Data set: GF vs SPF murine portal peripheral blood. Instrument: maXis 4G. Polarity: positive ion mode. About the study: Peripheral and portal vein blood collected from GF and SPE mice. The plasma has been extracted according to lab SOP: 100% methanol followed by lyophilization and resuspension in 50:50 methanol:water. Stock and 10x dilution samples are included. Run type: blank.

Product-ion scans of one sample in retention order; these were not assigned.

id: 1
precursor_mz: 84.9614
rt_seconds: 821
masses: [84.961, 82.479]
heights: [100, 11]

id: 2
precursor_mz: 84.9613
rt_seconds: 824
masses: [84.961, 78.514, 80.513]
heights: [100, 15, 13]

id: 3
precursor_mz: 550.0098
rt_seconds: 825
masses: [526.995, 115.961, 133.973, 527.994, 526.507, 537.000, 519.008, 228.913, 527.490, 528.990, 510.001, 250.914, 212.922, 131.005, 537.997, 528.508, 481.704, 531.487, 245.936, 411.946, 471.486, 466.895, 510.507, 249.001, 529.185, 252.815, 400.833, 470.992]
heights: [100, 77, 47, 44, 36, 28, 19, 18, 18, 17, 17, 16, 15, 15, 14, 12, 10, 10, 9, 9, 9, 9, 9, 9, 9, 8, 8, 8]

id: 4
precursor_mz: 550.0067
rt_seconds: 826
masses: [526.991, 115.961, 527.492, 133.974, 526.498, 527.993, 496.477, 540.510, 538.000, 229.920, 541.205, 528.500, 321.931, 537.495, 249.033, 387.742, 510.999, 131.006, 422.837, 538.494, 429.338, 451.784, 518.992, 519.507, 507.495, 539.005, 245.991, 380.996]
heights: [100, 38, 32, 28, 26, 19, 13, 12, 12, 11, 10, 9, 9, 8, 8, 8, 7, 7, 7, 7, 7, 7, 7, 7, 7, 7, 6, 6]

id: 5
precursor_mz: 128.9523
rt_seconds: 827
masses: [128.953, 88.954, 118.943, 115.043, 85.011, 113.038, 106.976, 117.040, 89.945, 102.954, 106.993, 115.977, 89.021, 97.010, 86.967, 100.956, 100.991, 83.085, 96.940]
heights: [100, 20, 12, 11, 7, 7, 6, 5, 5, 5, 5, 5, 5, 4, 4, 4, 3, 3, 2]

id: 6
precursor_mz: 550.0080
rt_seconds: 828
masses: [526.992, 115.961, 527.493, 133.974, 527.998, 528.498, 175.992, 519.010, 319.927, 321.928, 526.500, 537.003, 131.003, 454.935, 538.501, 526.000, 519.505, 480.982, 473.002, 517.801, 223.967, 165.949, 395.987, 256.970, 470.991, 461.455, 186.994, 271.867]
heights: [100, 74, 47, 39, 29, 20, 19, 18, 15, 13, 12, 11, 11, 11, 11, 11, 10, 9, 9, 9, 8, 8, 8, 8, 8, 8, 8, 8]

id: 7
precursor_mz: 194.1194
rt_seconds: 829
masses: [194.117, 135.045, 164.987, 107.959, 151.953, 107.050, 116.965, 143.984, 157.023, 149.066, 150.937, 134.943, 157.949, 169.965, 172.981, 170.976, 125.983, 170.934, 191.954, 160.989, 169.949, 169.993, 191.005, 114.917, 131.951, 171.945, 116.949, 109.930]
heights: [100, 40, 27, 22, 18, 17, 17, 15, 13, 13, 12, 12, 12, 12, 12, 11, 11, 11, 10, 10, 9, 9, 9, 9, 9, 9, 9, 9]

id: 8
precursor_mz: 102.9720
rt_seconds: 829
masses: [88.025, 97.030, 79.020]
heights: [100, 54, 44]

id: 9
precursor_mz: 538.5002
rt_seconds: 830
masses: [507.497, 498.491, 517.003, 519.493, 339.940, 451.494, 396.690, 421.854, 494.293, 459.516, 440.465, 457.267, 453.999, 415.934, 318.029, 471.810, 516.496, 528.016, 309.800, 512.786, 319.937, 507.997, 508.489, 364.817, 205.001, 180.013, 186.921, 214.928]
heights: [100, 90, 15, 13, 11, 10, 10, 10, 10, 9, 9, 9, 9, 9, 8, 8, 8, 8, 8, 8, 8, 8, 8, 8, 7, 7, 7, 7]

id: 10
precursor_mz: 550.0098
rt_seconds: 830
masses: [526.997, 115.961, 527.493, 528.001, 133.971, 299.928, 528.993, 519.012, 526.503, 167.022, 399.240, 538.008, 164.961, 151.980, 548.042, 340.924, 247.932, 213.871, 292.893, 366.880, 512.895, 519.517, 210.922, 526.666, 489.788, 421.870, 461.739, 439.810]
heights: [100, 60, 29, 23, 18, 17, 15, 12, 12, 12, 12, 12, 10, 10, 10, 9, 9, 9, 9, 9, 9, 9, 9, 9, 8, 8, 8, 7]

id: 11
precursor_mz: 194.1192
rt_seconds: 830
masses: [194.120, 135.047, 152.935, 151.946, 164.981, 170.943, 107.961, 84.961, 155.982, 148.996, 170.986, 138.997, 146.972, 180.058, 183.913, 136.048, 109.958, 139.020, 149.960, 165.117, 127.972, 175.037, 134.964, 178.961, 89.062, 125.966, 130.967, 112.991]
heights: [100, 46, 44, 40, 38, 29, 28, 27, 27, 26, 24, 19, 18, 17, 16, 16, 16, 16, 16, 15, 15, 14, 13, 13, 12, 12, 12, 12]

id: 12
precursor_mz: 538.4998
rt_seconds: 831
masses: [498.492, 507.493, 321.925, 493.282, 451.488, 508.003, 437.253, 507.382, 319.931, 386.988, 157.918, 519.522, 412.210, 442.287, 451.289, 184.944, 347.759, 436.987, 403.764, 372.450, 438.316, 475.816, 238.957, 432.813, 535.155, 304.857, 401.807, 447.828]
heights: [100, 62, 33, 17, 17, 14, 13, 13, 13, 13, 12, 12, 12, 12, 12, 11, 11, 11, 11, 11, 11, 11, 10, 10, 10, 10, 10, 10]

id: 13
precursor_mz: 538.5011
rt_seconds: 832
masses: [507.498, 498.492, 498.993, 507.993, 519.010, 516.509, 395.487, 236.960, 243.940, 228.911, 448.298, 227.952, 413.914, 367.834, 481.895, 419.319, 363.790, 415.211, 438.866, 441.260, 190.875, 411.463, 342.921, 370.975, 434.998, 429.886, 508.513, 105.040]
heights: [100, 52, 16, 12, 10, 9, 8, 7, 7, 6, 6, 6, 5, 5, 5, 5, 5, 5, 5, 5, 5, 4, 4, 4, 4, 4, 4, 4]

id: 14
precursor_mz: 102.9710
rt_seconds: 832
masses: [88.025, 97.029, 79.019, 90.021]
heights: [100, 46, 34, 9]

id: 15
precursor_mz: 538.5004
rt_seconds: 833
masses: [507.499, 498.495, 95.012, 498.998, 500.909, 246.924, 519.505, 510.002, 432.392, 256.972, 480.763, 174.984, 188.990, 504.223, 121.102, 228.816, 449.816, 471.825, 253.796, 289.016, 419.408, 466.777, 194.955, 326.882, 307.945, 362.856, 448.011, 457.813]
heights: [100, 75, 34, 20, 19, 18, 16, 15, 14, 14, 13, 13, 13, 13, 13, 13, 13, 13, 13, 13, 12, 12, 12, 12, 12, 12, 12, 12]

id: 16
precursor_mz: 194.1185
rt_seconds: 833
masses: [194.116, 107.962, 152.935, 164.985, 138.069, 135.045, 112.949, 131.953, 151.948, 172.956, 131.919, 149.980, 158.031, 185.926, 133.974, 148.990, 91.949, 153.951, 184.894, 184.933, 85.947, 110.965, 125.922, 152.963, 188.921, 154.971, 141.915, 162.898]
heights: [100, 30, 28, 22, 19, 19, 15, 15, 15, 13, 12, 12, 12, 12, 12, 12, 11, 11, 11, 11, 11, 11, 10, 10, 10, 10, 10, 10]

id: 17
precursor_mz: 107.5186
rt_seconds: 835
masses: [86.009, 93.022, 87.009, 79.943, 85.008, 84.015, 96.026, 95.014, 85.022, 90.906, 104.909]
heights: [100, 64, 30, 19, 16, 15, 14, 13, 12, 12, 7]

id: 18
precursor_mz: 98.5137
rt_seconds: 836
masses: [87.006, 96.011, 78.000, 97.009, 86.008, 95.013]
heights: [100, 69, 20, 6, 5, 5]

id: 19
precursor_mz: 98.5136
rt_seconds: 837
masses: [87.006, 96.010, 78.000, 82.998]
heights: [100, 43, 14, 5]

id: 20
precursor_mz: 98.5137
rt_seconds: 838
masses: [87.006, 96.011, 78.000, 88.025, 97.009]
heights: [100, 84, 17, 5, 5]

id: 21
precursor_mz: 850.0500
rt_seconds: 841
masses: [807.997, 809.006, 850.040, 245.936, 543.961, 248.916, 299.922, 212.917, 183.951, 315.744, 583.994, 159.058, 527.264, 471.960, 358.924, 594.716, 320.836, 659.490, 208.927, 575.778]
heights: [100, 25, 22, 14, 13, 8, 7, 7, 5, 5, 5, 5, 5, 5, 5, 5, 4, 4, 4, 4]

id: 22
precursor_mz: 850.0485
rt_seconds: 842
masses: [807.996, 808.998, 850.039, 675.973, 232.935, 543.959, 809.058, 245.936, 810.008, 388.990, 497.796, 227.930, 523.151, 527.203, 236.961, 246.922, 271.874, 750.438, 701.403, 805.231]
heights: [100, 25, 14, 11, 7, 6, 5, 5, 5, 5, 5, 5, 5, 5, 5, 4, 4, 4, 4, 4]

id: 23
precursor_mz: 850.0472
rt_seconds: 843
masses: [807.998, 850.049, 809.027, 431.952, 175.992, 227.925, 173.995, 246.923, 675.967, 319.931, 583.976, 248.918, 282.937, 700.298, 299.927, 543.994]
heights: [100, 34, 23, 11, 10, 10, 9, 9, 6, 6, 5, 5, 5, 4, 4, 4]

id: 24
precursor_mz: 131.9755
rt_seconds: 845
masses: [113.966, 131.974, 86.099, 84.960, 122.021, 90.906, 97.016, 84.015, 108.916, 89.964, 98.005, 125.961, 105.014, 120.024, 85.953, 102.948, 112.954, 112.018]
heights: [100, 97, 75, 59, 59, 56, 42, 33, 25, 21, 21, 18, 18, 17, 17, 14, 9, 6]

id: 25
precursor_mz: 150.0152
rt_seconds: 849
masses: [150.017, 132.004, 80.995, 131.969, 121.044, 90.978, 96.980, 110.913, 111.047, 87.047, 131.934, 130.971, 117.939, 141.815]
heights: [100, 56, 26, 25, 18, 18, 18, 18, 16, 14, 13, 12, 6, 5]

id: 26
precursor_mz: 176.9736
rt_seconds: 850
masses: [131.002, 149.015, 128.954, 176.972, 135.925, 146.957, 117.937, 104.009, 158.003, 132.002, 102.973, 112.989, 98.975, 152.995, 106.994, 103.943, 115.006, 157.973, 158.970, 167.027, 135.007]
heights: [100, 93, 62, 35, 23, 21, 18, 18, 17, 16, 15, 15, 14, 14, 14, 14, 13, 13, 11, 10, 5]

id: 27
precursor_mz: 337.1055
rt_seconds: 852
masses: [337.106, 299.051, 278.065, 219.842, 283.889, 144.992, 277.983, 291.854, 225.069, 116.975, 293.895, 325.875, 145.968, 276.031, 194.998, 141.090, 209.016, 230.885, 232.932, 251.078, 144.889, 225.037, 276.878, 281.880, 246.889, 230.939, 285.895, 302.687]
heights: [100, 16, 15, 14, 14, 13, 13, 13, 12, 12, 12, 12, 12, 12, 11, 11, 10, 10, 9, 9, 9, 9, 9, 9, 8, 7, 7, 7]

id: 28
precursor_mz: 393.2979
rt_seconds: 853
masses: [393.296, 347.187, 307.927, 268.790, 335.919, 307.143, 158.929, 300.908, 338.879, 377.895, 172.872, 163.122, 143.110, 246.925, 156.888, 123.081, 310.860, 372.208, 375.889, 388.227, 349.874, 352.200, 355.907, 247.861, 349.200, 371.893, 274.840, 278.009]
heights: [100, 19, 16, 15, 14, 13, 13, 12, 12, 12, 12, 12, 11, 11, 11, 10, 10, 10, 10, 10, 10, 10, 10, 9, 9, 9, 9, 9]

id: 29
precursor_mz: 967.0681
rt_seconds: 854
masses: [922.006, 923.010, 229.928, 790.007, 789.603, 321.930, 655.962, 467.908, 315.284, 582.208, 532.651, 565.964, 457.421, 603.741, 872.010, 248.924, 320.000, 228.916, 580.066, 147.066, 299.929, 373.676, 677.973, 649.979, 924.002, 225.946, 444.806, 622.020]
heights: [100, 31, 19, 19, 14, 14, 12, 12, 11, 10, 10, 9, 9, 9, 9, 8, 8, 8, 8, 8, 8, 8, 8, 7, 7, 7, 7, 7]

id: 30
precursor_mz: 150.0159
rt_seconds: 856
masses: [132.004, 150.017, 89.940, 113.968, 122.027, 122.971, 92.016, 131.934, 90.941, 134.978, 81.071, 116.014, 110.012, 80.996, 116.975, 130.966, 133.908, 146.030, 107.954, 108.950, 128.022, 92.901, 139.967, 90.977, 117.931, 105.010]
heights: [100, 75, 40, 19, 18, 18, 16, 16, 15, 15, 15, 14, 13, 13, 13, 13, 13, 13, 12, 11, 11, 9, 9, 9, 7, 4]

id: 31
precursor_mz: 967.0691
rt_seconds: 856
masses: [922.017, 923.006, 321.923, 605.076, 565.971, 366.973, 781.219, 232.924, 743.076, 679.972, 691.633, 434.942, 229.927, 294.848, 661.666, 923.332, 133.006, 272.919, 874.668, 790.009, 818.578, 663.085, 922.939, 606.618, 655.978, 908.525]
heights: [100, 19, 16, 13, 11, 9, 9, 8, 8, 8, 8, 7, 7, 7, 7, 6, 6, 6, 6, 6, 6, 5, 5, 5, 5, 5]

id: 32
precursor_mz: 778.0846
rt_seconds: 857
masses: [693.991, 736.050, 581.840, 318.929, 409.953, 545.759, 771.972, 287.952, 368.983, 438.697, 657.775, 368.700, 228.972, 636.748, 753.928, 337.941, 480.700, 673.741, 582.705, 752.457, 408.814, 739.905, 404.739, 442.852, 476.065, 663.927, 314.812, 420.004]
heights: [100, 30, 19, 17, 14, 13, 13, 11, 11, 11, 11, 11, 10, 10, 10, 10, 10, 10, 9, 9, 9, 9, 9, 9, 9, 9, 8, 8]

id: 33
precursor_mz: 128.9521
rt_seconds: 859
masses: [128.952, 88.954, 110.018, 88.970, 124.999, 126.045, 78.992, 88.981, 100.994, 96.961, 98.018]
heights: [100, 14, 11, 10, 10, 9, 9, 8, 7, 6, 4]

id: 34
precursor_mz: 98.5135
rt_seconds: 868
masses: [87.006, 96.012, 78.001, 86.005, 88.003, 88.953, 88.054, 87.067]
heights: [100, 84, 32, 16, 15, 11, 9, 4]

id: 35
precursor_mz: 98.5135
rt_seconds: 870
masses: [87.007, 96.011, 98.514, 77.704]
heights: [100, 58, 23, 5]

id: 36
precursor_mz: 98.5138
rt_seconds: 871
masses: [87.005, 79.021, 96.010, 88.026, 90.947, 78.001, 80.975]
heights: [100, 58, 43, 27, 11, 10, 6]

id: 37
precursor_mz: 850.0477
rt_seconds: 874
masses: [808.004, 809.000, 850.052, 675.994, 411.939, 248.915, 245.939, 461.990]
heights: [100, 30, 25, 12, 5, 5, 4, 4]

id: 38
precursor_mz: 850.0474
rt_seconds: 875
masses: [808.004, 850.054, 808.999, 563.966, 227.927, 523.953, 655.968]
heights: [100, 23, 12, 6, 5, 4, 4]

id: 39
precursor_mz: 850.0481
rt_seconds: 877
masses: [807.997, 809.002, 850.052, 675.988, 230.930, 245.937, 248.920, 655.992, 155.983, 462.007, 809.997]
heights: [100, 25, 19, 15, 8, 6, 5, 5, 4, 4, 4]

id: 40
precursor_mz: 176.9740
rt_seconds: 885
masses: [149.014, 158.961, 131.003, 176.977, 128.954, 132.005, 146.960, 106.989, 130.968, 167.028, 158.008, 150.019, 159.949, 88.954, 157.105, 137.006, 160.046, 159.116, 161.040, 171.032, 153.000, 152.970, 135.948, 162.972, 147.953, 96.971, 84.959, 98.976]
heights: [100, 71, 66, 63, 53, 35, 30, 29, 24, 23, 22, 21, 19, 18, 15, 14, 12, 12, 12, 11, 11, 10, 10, 10, 10, 9, 9, 9]

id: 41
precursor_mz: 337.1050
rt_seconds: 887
masses: [337.105, 177.995, 115.039, 280.979, 276.885, 278.784, 233.068, 224.047, 177.011, 277.142, 211.945, 299.129, 226.874, 259.947, 308.863, 335.195, 250.965, 188.960, 173.990, 233.020, 276.953, 300.374, 335.037, 165.994, 126.977, 213.992, 225.844, 314.836]
heights: [100, 14, 13, 11, 9, 9, 9, 8, 8, 8, 8, 7, 7, 7, 7, 7, 6, 6, 6, 5, 5, 5, 5, 5, 5, 5, 5, 5]

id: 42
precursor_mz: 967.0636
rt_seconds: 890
masses: [922.005, 923.013, 321.927, 565.969, 164.876, 670.813, 790.001, 677.990, 772.778, 618.689, 791.587, 247.938, 229.925, 324.928, 615.529, 543.959, 655.958, 845.695, 256.981, 444.342, 608.182, 828.099, 857.683, 951.007, 876.940, 587.680, 639.294, 244.920]
heights: [100, 24, 18, 17, 14, 14, 13, 12, 12, 11, 10, 10, 10, 10, 10, 9, 9, 9, 9, 8, 8, 8, 8, 8, 7, 7, 7, 7]

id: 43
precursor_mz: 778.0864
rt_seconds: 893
masses: [693.992, 736.040, 622.859, 695.777, 477.724, 561.962, 608.849, 233.991, 396.898, 210.919, 771.331, 162.959, 288.000, 297.929, 306.812, 539.706, 215.968, 225.926, 308.939, 655.850, 392.892, 481.005, 518.183, 599.779, 643.276, 318.923, 379.967, 458.671]
heights: [100, 52, 22, 20, 17, 17, 16, 16, 16, 15, 15, 15, 15, 13, 13, 13, 12, 12, 12, 12, 12, 12, 12, 12, 12, 12, 12, 12]

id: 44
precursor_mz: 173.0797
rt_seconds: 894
masses: [84.961, 154.970, 131.932, 125.988, 136.935, 173.082, 102.971, 128.985, 124.962, 143.978, 124.045, 130.968, 150.019, 149.943, 154.951, 162.008, 143.998, 153.949, 148.976, 115.078, 144.963, 168.032, 83.930, 112.077]
heights: [100, 24, 22, 21, 17, 17, 14, 10, 9, 9, 9, 9, 8, 8, 8, 8, 7, 7, 6, 6, 6, 6, 4, 4]

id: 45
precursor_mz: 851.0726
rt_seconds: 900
masses: [807.996, 675.981, 808.995, 563.968, 319.934, 245.937, 266.923, 249.905, 92.032, 256.959, 431.957, 655.974, 299.927, 320.916, 543.954, 635.973, 278.963, 328.963, 789.133, 583.963, 154.986, 359.942, 442.001, 515.960, 810.002, 182.967, 298.925]
heights: [100, 27, 17, 13, 13, 9, 8, 7, 7, 7, 7, 7, 6, 6, 5, 5, 5, 5, 5, 5, 5, 5, 5, 4, 4, 4, 4]
